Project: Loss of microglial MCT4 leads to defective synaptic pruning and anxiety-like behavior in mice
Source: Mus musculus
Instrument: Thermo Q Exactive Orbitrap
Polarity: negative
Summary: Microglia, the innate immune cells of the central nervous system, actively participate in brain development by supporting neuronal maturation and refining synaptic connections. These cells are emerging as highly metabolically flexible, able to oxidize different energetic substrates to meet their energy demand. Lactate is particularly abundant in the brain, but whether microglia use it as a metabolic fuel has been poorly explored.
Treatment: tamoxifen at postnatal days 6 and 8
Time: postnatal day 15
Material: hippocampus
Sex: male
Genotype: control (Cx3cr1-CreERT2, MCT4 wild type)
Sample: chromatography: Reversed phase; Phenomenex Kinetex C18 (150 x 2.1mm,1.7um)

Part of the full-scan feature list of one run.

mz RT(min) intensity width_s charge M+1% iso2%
394.820 3.79 7.6e4 3 1 34 36
294.895 3.79 7.4e4 3 - - -
162.887 3.79 7.1e4 4 - - -
161.888 3.79 6.6e4 5 - - -
171.138 3.79 4.9e4 4 - - -
516.793 3.79 4.5e4 2 1 40 86
160.888 3.79 4.2e4 6 - - -
166.890 3.79 4.2e4 3 - - -
100.967 3.79 4.2e4 3 - - -
472.797 3.79 3.5e4 3 - - -
205.926 3.79 3.3e4 2 - - -
224.947 3.79 3.0e4 3 - - -
142.977 3.79 2.9e4 3 - - -
97.974 3.79 2.5e4 4 - - -
554.766 3.79 2.4e4 2 - - -
274.888 3.79 2.3e4 3 - - -
145.061 3.79 2.3e4 5 - - -
168.042 3.79 1.7e4 7 - - -
414.819 3.79 1.5e4 4 - - -
102.054 3.79 1.2e4 8 - - -
290.903 3.80 9.4e4 3 - - -
204.928 3.80 4.3e4 2 - - -
202.902 3.80 4.3e4 7 - - -
514.797 3.80 4.0e4 3 - - -
319.918 3.80 3.7e4 3 - - -
256.922 3.80 3.2e4 4 - - -
144.976 3.80 2.9e4 5 - - -
296.882 3.80 2.7e4 2 - - -
552.770 3.80 2.3e4 3 - - -
293.898 3.80 2.1e4 3 - - -
130.086 3.80 1.9e4 4 - - -
259.917 3.80 1.8e4 3 - - -
291.903 3.80 1.4e4 4 - - -
138.889 3.80 1.1e5 7 - - -
204.903 3.80 6.4e4 12 - - -
298.932 3.80 5.6e4 3 - - -
296.937 3.80 5.5e4 3 - - -
237.915 3.80 5.2e4 4 - - -
301.907 3.80 3.8e4 4 - - -
206.905 3.80 2.6e4 9 - - -
146.023 3.80 2.5e4 30 - - -
185.154 3.80 2.0e4 3 - - -
392.824 3.81 1.1e5 4 1 29 -
150.888 3.81 5.9e4 4 - - -
118.898 3.81 5.6e4 4 - - -
177.948 3.81 3.9e4 5 - - -
390.829 3.81 2.9e4 5 - - -
309.856 3.81 2.9e4 7 - - -
202.945 3.81 2.6e4 5 - - -
524.278 3.81 2.5e4 3 - - -
120.895 3.81 2.4e4 4 - - -
317.922 3.81 2.4e4 5 - - -
152.885 3.81 2.3e4 3 - - -
269.212 3.81 2.1e4 2 - - -
470.801 3.81 2.0e4 3 - - -
311.856 3.81 2.0e4 6 - - -
494.791 3.81 1.7e4 3 - - -
556.325 3.81 1.7e4 4 - - -
329.288 3.81 1.6e4 4 - - -
171.830 3.81 1.5e4 3 - - -
454.831 3.81 1.4e4 4 - - -
242.872 3.81 9.2e4 12 - - -
372.862 3.81 7.2e4 4 1 29 88
434.824 3.81 5.1e4 4 - - -
240.076 3.81 4.5e4 11 - - -
138.018 3.81 3.6e4 3 - - -
325.184 3.81 1.9e4 2 - - -
308.855 3.81 1.9e4 4 - - -
512.801 3.81 1.8e4 3 - - -
294.941 3.81 1.6e4 3 - - -
208.934 3.81 1.5e4 6 - - -
301.095 3.81 1.5e4 9 - - -
550.774 3.81 1.4e4 2 - - -
242.079 3.81 1.4e4 11 - - -
239.871 3.82 8.6e4 12 - - -
234.819 3.82 5.7e4 8 - - -
432.828 3.82 4.5e4 4 1 33 -
199.169 3.82 4.4e4 2 - - -
297.243 3.82 3.4e4 3 - - -
138.979 3.82 2.8e4 8 - - -
138.894 3.82 2.1e4 8 - - -
177.902 3.82 1.7e4 5 - - -
262.818 3.82 1.4e4 8 - - -
241.870 3.82 1.4e4 5 - - -
77.968 3.82 1.3e4 10 - - -
354.061 3.82 1.2e4 3 - - -
398.761 3.82 1.1e4 4 - - -
320.062 3.83 4.1e4 9 - - -
452.835 3.83 3.3e4 7 1 37 -
310.854 3.83 2.9e4 6 - - -
306.856 3.83 2.6e4 7 - - -
169.833 3.83 2.1e4 4 - - -
314.857 3.83 1.7e4 4 - - -
282.251 3.83 1.7e4 8 - - -
222.120 3.83 1.6e4 14 - - -
235.819 3.83 1.5e4 7 - - -
93.000 3.83 1.5e4 11 - - -
256.819 3.83 1.2e4 2 - - -
236.870 3.83 9.0e4 11 - - -
232.978 3.83 3.6e4 49 - - -
299.044 3.83 3.2e4 7 - - -
242.985 3.83 2.8e4 19 - - -
374.805 3.83 2.7e4 10 - - -
176.894 3.83 2.5e4 11 - - -
112.050 3.83 2.3e4 8 - - -
213.185 3.83 1.9e4 4 - - -
452.781 3.83 1.8e4 9 - - -
184.985 3.83 1.4e4 7 - - -
232.952 3.83 1.3e4 6 - - -
112.954 3.83 9.4e3 20 - - -
275.878 3.84 4.3e4 10 - - -
312.855 3.84 4.1e4 5 - - -
450.839 3.84 3.6e4 7 - - -
116.923 3.84 3.3e4 10 - - -
430.833 3.84 3.3e4 6 1 33 -
136.963 3.84 2.2e4 8 - - -
225.185 3.84 1.6e4 3 - - -
255.900 3.84 1.6e4 9 - - -
200.858 3.84 1.4e4 6 - - -
279.232 3.84 1.3e4 8 - - -
162.102 3.84 1.1e4 10 - - -
193.910 3.84 8.6e3 7 - - -
94.976 3.85 1.7e4 6 - - -
151.039 3.85 1.1e4 4 - - -
100.990 3.85 8.6e3 7 - - -
99.007 3.85 8.5e3 14 - - -
241.074 3.85 3.9e4 12 - - -
125.899 3.85 2.8e4 4 - - -
253.217 3.86 2.7e4 10 - - -
196.909 3.86 2.3e4 25 - - -
241.217 3.86 1.7e4 10 - - -
167.019 3.86 1.4e4 11 - - -
110.984 3.86 1.1e4 8 - - -
216.842 3.86 8.0e3 15 - - -
453.281 3.86 7.2e3 2 - - -
134.889 3.87 5.4e4 3 - - -
116.923 3.87 2.8e4 10 - - -
350.861 3.87 1.9e4 9 - - -
363.034 3.87 9.7e3 8 - - -
194.936 3.87 6.5e3 9 - - -
192.910 3.87 1.1e5 24 - - -
285.083 3.87 4.4e4 19 - - -
98.972 3.87 2.1e4 9 - - -
132.945 3.87 1.8e4 12 - - -
252.924 3.87 1.6e4 7 - - -
288.929 3.87 1.6e4 19 - - -
80.973 3.87 1.1e4 7 - - -
200.942 3.87 1.0e4 7 - - -
156.958 3.87 9.7e3 19 - - -
252.905 3.87 9.2e3 9 - - -
147.048 3.87 8.4e3 18 - - -
161.099 3.88 1.1e5 15 - - -
218.851 3.88 6.5e4 17 - - -
137.939 3.88 5.7e4 10 - - -
227.201 3.88 3.9e4 10 - - -
297.827 3.88 3.3e4 11 - - -
452.278 3.88 2.5e4 5 - - -
199.850 3.88 2.4e4 16 - - -
314.784 3.88 2.3e4 13 - - -
376.800 3.88 2.3e4 11 - - -
144.976 3.88 2.2e4 7 - - -
373.808 3.88 1.8e4 9 - - -
332.877 3.88 1.5e4 8 - - -
300.101 3.88 1.4e4 2 - - -
426.021 3.88 1.4e4 9 - - -
98.965 3.88 1.3e4 7 - - -
239.936 3.88 1.0e4 10 - - -
375.804 3.88 1.0e4 6 - - -
395.756 3.88 9.4e3 11 - - -
602.345 3.88 9.1e3 4 - - -
241.860 3.88 7.9e3 12 - - -
217.988 3.88 7.8e3 14 - - -
178.883 3.89 4.6e4 11 - - -
234.913 3.89 1.3e4 8 - - -
318.777 3.89 1.3e4 13 - - -
322.044 3.89 7.2e3 5 - - -
345.023 3.89 7.0e3 10 - - -
232.825 3.89 6.3e3 4 - - -
215.009 3.89 2.3e4 5 - - -
122.023 3.89 5.9e3 3 - - -
261.819 3.89 5.1e3 5 - - -
317.837 3.90 1.4e4 10 - - -
318.836 3.90 1.3e4 13 - - -
259.818 3.90 1.1e4 14 - - -
177.039 3.90 9.8e3 10 - - -
65.013 3.91 1.0e5 17 1 8 -
191.019 3.91 7.7e4 13 - - -
346.055 3.91 5.4e4 14 - - -
156.000 3.91 4.7e4 36 - - -
136.897 3.91 3.4e4 5 - - -
362.050 3.91 3.1e4 14 - - -
454.776 3.91 3.0e4 9 1 40 -
303.083 3.91 2.4e4 14 - - -
320.836 3.91 1.9e4 9 - - -
275.871 3.91 1.8e4 8 - - -
234.941 3.91 1.7e4 8 - - -
323.028 3.91 1.6e4 12 - - -
134.902 3.91 9.8e3 7 - - -
298.818 3.91 7.7e3 8 - - -
446.965 3.91 7.7e3 4 - - -
174.936 3.91 7.5e3 3 - - -
242.866 3.91 7.3e3 8 - - -
338.066 3.91 6.5e3 12 - - -
179.883 3.91 6.1e3 3 - - -
118.950 3.91 5.9e3 4 - - -
254.960 3.91 5.8e3 4 - - -
320.826 3.91 5.5e3 4 - - -
442.016 3.91 5.1e3 4 - - -
274.872 3.91 1.0e5 10 - - -
140.985 3.91 9.2e4 6 - - -
176.935 3.91 7.5e4 12 - - -
171.005 3.91 6.5e4 13 - - -
372.808 3.91 5.6e4 14 - - -
197.894 3.91 4.3e4 11 - - -
317.779 3.91 4.3e4 13 - - -
125.899 3.91 2.5e4 5 - - -
276.820 3.91 2.2e4 12 - - -
242.859 3.91 2.1e4 12 - - -
254.913 3.91 2.1e4 8 - - -
377.013 3.91 1.8e4 9 - - -
180.899 3.91 1.7e4 10 - - -
165.040 3.91 1.5e4 44 - - -
239.860 3.91 1.4e4 13 - - -
298.825 3.91 1.4e4 10 - - -
147.029 3.91 1.2e4 14 - - -
158.924 3.91 9.0e3 13 - - -
270.931 3.91 8.9e3 7 - - -
306.076 3.91 8.5e3 16 - - -
256.819 3.91 8.4e3 7 - - -
154.927 3.91 8.1e3 7 - - -
215.859 3.92 1.6e4 15 - - -
229.011 3.92 1.6e4 11 - - -
319.043 3.92 1.1e4 9 - - -
139.937 3.92 9.9e3 7 - - -
238.859 3.92 9.5e3 8 - - -
277.820 3.92 8.0e3 8 - - -
338.988 3.93 9.7e3 9 - - -
319.837 3.93 7.8e3 9 - - -
302.826 3.93 6.0e3 9 - - -
314.838 3.93 1.1e4 14 - - -
134.942 3.93 8.6e3 9 - - -
261.025 3.93 8.5e3 13 - - -
234.975 3.93 6.4e3 3 - - -
278.809 3.93 6.1e3 5 - - -
259.022 3.94 4.3e4 15 - - -
130.050 3.94 2.6e4 26 - - -
232.939 3.94 1.5e4 15 - - -
237.988 3.94 1.2e4 10 - - -
306.990 3.94 8.0e3 10 - - -
100.924 3.94 7.4e3 2 - - -
216.864 3.94 6.9e3 8 - - -
315.784 3.94 5.5e3 6 - - -
194.945 3.95 6.6e4 10 - - -
132.029 3.95 5.2e4 26 - - -
136.963 3.95 1.4e4 3 - - -
176.942 3.95 1.1e4 12 - - -
219.851 3.95 9.7e3 11 - - -
445.016 3.95 7.9e3 9 - - -
241.059 3.95 6.8e3 10 - - -
235.871 3.95 6.5e3 9 - - -
225.061 3.95 6.2e3 38 - - -
201.076 3.95 4.9e3 6 - - -
158.870 3.95 4.8e3 3 - - -
216.944 3.95 4.4e3 3 - - -
394.755 3.96 2.4e4 8 - - -
374.796 3.96 2.1e4 9 1 36 -
175.945 3.96 1.8e4 15 - - -
300.101 3.96 1.3e4 6 - - -
240.858 3.96 1.3e4 14 - - -
236.861 3.96 1.2e4 15 - - -
158.949 3.96 7.2e3 26 - - -
192.022 3.96 6.9e3 3 - - -
169.086 3.96 5.8e3 6 - - -
292.946 3.96 5.4e3 8 - - -
311.013 3.96 5.4e3 6 - - -
354.061 3.96 5.0e3 2 - - -
128.052 3.97 4.5e3 4 - - -
92.024 3.98 1.0e5 3 - - -
354.881 3.98 4.9e3 2 - - -
244.861 3.99 7.4e3 14 - - -
118.950 3.99 4.9e3 6 - - -
116.932 4.00 7.0e4 2 - - -
223.028 4.00 5.1e3 8 - - -
200.850 4.01 5.8e3 3 - - -
322.044 4.01 5.0e3 5 - - -
303.991 4.01 5.0e3 4 - - -
178.890 4.01 4.7e3 6 - - -
193.910 4.01 5.7e3 14 - - -
228.063 4.01 4.8e3 15 - - -
145.889 4.01 4.0e3 7 - - -
256.236 4.01 3.9e3 3 - - -
274.966 4.03 1.2e4 16 - - -
294.848 4.04 5.8e3 4 - - -
341.108 4.04 3.6e3 5 - - -
239.059 4.05 9.8e3 31 - - -
273.966 4.05 1.1e5 18 - - -
92.024 4.05 1.0e5 2 - - -
109.039 4.05 8.7e4 14 - - -
244.939 4.05 2.7e4 20 - - -
353.882 4.05 8.0e3 9 - - -
271.971 4.05 7.1e3 12 - - -
119.923 4.05 5.4e3 10 - - -
151.039 4.05 5.1e3 9 - - -
358.883 4.05 4.7e3 5 - - -
137.023 4.05 4.4e3 3 - - -
126.055 4.05 4.0e3 4 - - -
243.872 4.05 3.9e3 4 - - -
119.060 4.06 1.0e4 27 - - -
136.963 4.06 8.3e3 8 - - -
138.018 4.06 4.1e3 4 - - -
394.867 4.06 3.6e3 3 - - -
345.023 4.08 3.6e3 3 - - -
162.018 4.08 5.3e3 16 - - -
332.802 4.08 4.4e3 7 - - -
147.019 4.08 2.9e3 4 - - -
336.795 4.09 4.7e4 10 - - -
98.972 4.09 1.1e4 3 - - -
350.883 4.09 5.5e3 12 - - -
234.975 4.09 4.5e3 10 - - -
117.931 4.09 4.2e3 5 - - -
155.106 4.09 3.9e3 3 - - -
244.869 4.09 3.6e3 5 - - -
338.794 4.10 9.4e4 10 - - -
334.797 4.10 7.8e4 11 - - -
339.796 4.10 6.1e4 11 - - -
144.976 4.10 1.2e4 6 - - -
396.761 4.10 6.4e3 9 - - -
292.890 4.10 4.4e3 7 - - -
301.907 4.10 4.1e3 6 - - -
241.217 4.10 3.3e3 4 - - -
337.796 4.11 8.0e4 11 - - -
398.761 4.11 1.1e4 10 - - -
176.044 4.11 4.2e3 3 - - -
149.059 4.11 3.4e3 7 - - -
157.051 4.12 8.2e3 20 - - -
399.762 4.12 7.3e3 8 - - -
124.006 4.12 3.2e3 4 - - -
233.154 4.12 2.9e3 3 - - -
76.968 4.13 1.1e5 47 - - -
335.797 4.13 1.2e4 9 - - -
100.967 4.13 6.3e3 7 - - -
95.951 4.13 4.5e3 10 - - -
400.762 4.13 1.4e4 9 1 34 34
141.984 4.13 1.1e4 38 - - -
171.066 4.13 6.8e3 15 - - -
142.974 4.14 1.4e4 18 - - -
397.762 4.14 1.1e4 8 - - -
394.764 4.14 8.4e3 7 - - -
210.930 4.14 7.9e3 9 - - -
144.055 4.14 7.6e3 29 - - -
212.925 4.14 6.5e3 4 - - -
290.893 4.14 5.1e3 8 - - -
354.061 4.14 3.9e3 4 - - -
167.070 4.14 2.9e3 4 - - -
114.055 4.14 2.9e3 3 - - -
317.922 4.15 1.3e4 6 - - -
145.051 4.15 1.3e4 19 - - -
147.066 4.15 7.8e3 16 - - -
177.077 4.15 5.7e3 8 - - -
194.917 4.15 4.9e3 13 - - -
136.039 4.15 3.5e3 8 - - -
86.023 4.16 7.2e4 15 - - -
132.055 4.16 2.9e4 29 - - -
118.040 4.16 2.2e4 41 - - -
107.035 4.16 2.1e4 19 - - -
194.895 4.16 1.5e4 12 - - -
235.953 4.16 5.3e3 3 - - -
189.077 4.16 5.0e3 14 - - -
318.847 4.16 4.3e3 3 - - -
107.037 4.16 4.1e3 10 - - -
97.028 4.17 3.8e3 4 - - -
315.848 4.17 3.2e3 2 - - -
270.888 4.18 8.6e3 16 - - -
351.860 4.18 5.6e3 6 - - -
154.927 4.18 5.5e3 18 - - -
273.883 4.19 3.0e4 27 - - -
146.071 4.19 6.4e3 18 - - -
292.946 4.19 3.3e3 7 - - -
156.920 4.19 2.9e4 18 - - -
136.961 4.19 1.3e4 18 - - -
144.922 4.19 8.6e3 27 - - -
222.014 4.19 5.3e3 10 - - -
154.995 4.19 4.7e3 4 - - -
254.961 4.20 4.2e4 21 - - -
164.956 4.20 3.7e4 10 - - -
232.965 4.20 2.8e4 6 - - -
198.965 4.20 2.4e4 10 - - -
214.939 4.20 1.9e4 22 - - -
178.978 4.20 1.6e4 13 - - -
196.928 4.20 1.3e4 16 - - -
206.897 4.20 1.0e4 8 - - -
196.022 4.20 1.0e4 11 - - -
121.050 4.20 1.0e4 17 - - -
116.971 4.20 1.0e4 8 - - -
177.982 4.20 8.9e3 10 - - -
369.021 4.20 8.3e3 10 - - -
260.975 4.20 7.7e3 7 - - -
236.921 4.20 7.2e3 6 - - -
168.972 4.20 7.2e3 12 - - -
258.986 4.20 7.0e3 6 - - -
